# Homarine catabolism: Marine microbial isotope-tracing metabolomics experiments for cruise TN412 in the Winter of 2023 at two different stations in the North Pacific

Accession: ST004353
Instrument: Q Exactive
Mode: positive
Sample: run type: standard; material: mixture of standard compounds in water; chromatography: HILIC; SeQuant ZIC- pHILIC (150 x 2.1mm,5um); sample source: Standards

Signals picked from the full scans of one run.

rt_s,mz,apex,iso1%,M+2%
632,127.087,7.8e4,-,-
632,166.098,7.2e4,-,-
632,138.066,6.6e4,-,-
632,165.114,6.5e4,-,-
632,129.066,6.4e4,-,-
632,100.040,5.9e4,-,-
632,284.295,5.8e4,-,-
632,87.056,4.8e4,-,-
632,124.051,4.6e4,-,-
632,176.092,4.5e4,-,-
632,157.097,4.4e4,-,-
632,168.069,4.1e4,-,-
632,313.143,4.0e4,-,-
632,173.082,3.2e4,-,-
632,170.027,2.7e4,-,-
633,93.022,9.0e4,-,-
633,200.041,4.8e4,-,-
634,259.148,4.0e4,-,-
634,88.051,3.6e4,-,-
634,157.028,3.3e4,-,-
634,140.021,3.0e4,-,-
634,124.025,3.0e4,-,-
634,165.051,5.1e4,-,-
634,181.008,3.9e4,-,-
634,111.805,3.2e4,-,-
634,241.067,2.6e4,-,-
635,240.033,4.2e4,-,-
635,118.035,4.1e4,-,-
635,353.936,3.0e4,-,-
636,111.039,4.8e4,-,-
636,341.104,4.6e4,-,-
636,220.988,4.3e4,-,-
636,280.013,3.8e4,-,-
636,187.144,3.0e4,-,-
636,112.175,2.9e4,-,-
637,245.096,3.5e4,-,-
637,101.035,3.0e4,-,-
637,256.166,2.5e4,-,-
638,233.112,3.7e4,-,-
639,64.017,4.8e4,-,-
639,60.058,4.4e4,-,-
640,112.051,7.0e4,-,-
640,165.071,5.8e4,-,-
640,198.185,4.9e4,-,-
640,124.004,4.6e4,-,-
640,269.011,4.5e4,-,-
640,123.007,3.9e4,-,-
640,178.963,3.2e4,-,-
641,158.081,3.2e4,-,-
642,186.944,7.1e4,-,-
642,240.022,4.7e4,-,-
642,96.958,4.4e4,-,-
642,136.062,4.0e4,-,-
643,180.159,6.2e4,-,-
644,247.054,5.8e4,-,-
644,120.048,4.7e4,-,-
644,151.526,3.7e4,-,-
644,223.987,3.4e4,-,-
645,459.076,1.2e5,-,-
645,109.076,6.5e4,-,-
645,121.570,5.3e4,-,-
645,168.044,4.0e4,-,-
645,90.526,3.6e4,-,-
645,304.125,1.7e5,-,-
645,242.126,1.7e5,-,-
645,491.110,1.0e5,-,-
645,95.050,9.2e4,-,-
645,303.091,8.9e4,-,-
645,225.072,8.4e4,-,-
645,179.997,5.0e4,-,-
646,263.112,1.8e5,-,-
646,154.042,1.4e5,-,-
646,452.217,1.3e5,-,-
646,184.058,8.3e4,-,-
646,412.057,8.0e4,-,-
646,131.034,7.0e4,-,-
646,75.100,5.9e4,-,-
646,60.082,5.9e4,-,-
646,197.140,4.3e4,-,-
647,163.073,2.3e5,-,-
647,236.073,9.2e4,-,-
647,128.107,6.7e4,-,-
647,228.232,4.5e4,-,-
648,70.066,1.1e5,-,-
648,102.034,9.8e4,-,-
648,85.029,5.1e4,-,-
649,250.051,1.7e5,-,-
649,170.092,1.5e5,-,-
649,83.015,1.2e5,-,-
649,235.080,9.2e4,-,-
649,221.042,8.0e4,-,-
649,216.096,7.6e4,-,-
649,107.071,6.5e4,-,-
649,112.062,6.5e4,-,-
649,658.246,6.3e4,-,-
649,99.058,4.5e4,-,-
650,416.156,1.0e5,-,-
650,94.546,8.1e4,-,-
650,262.060,6.1e4,-,-
650,385.093,4.4e4,-,-
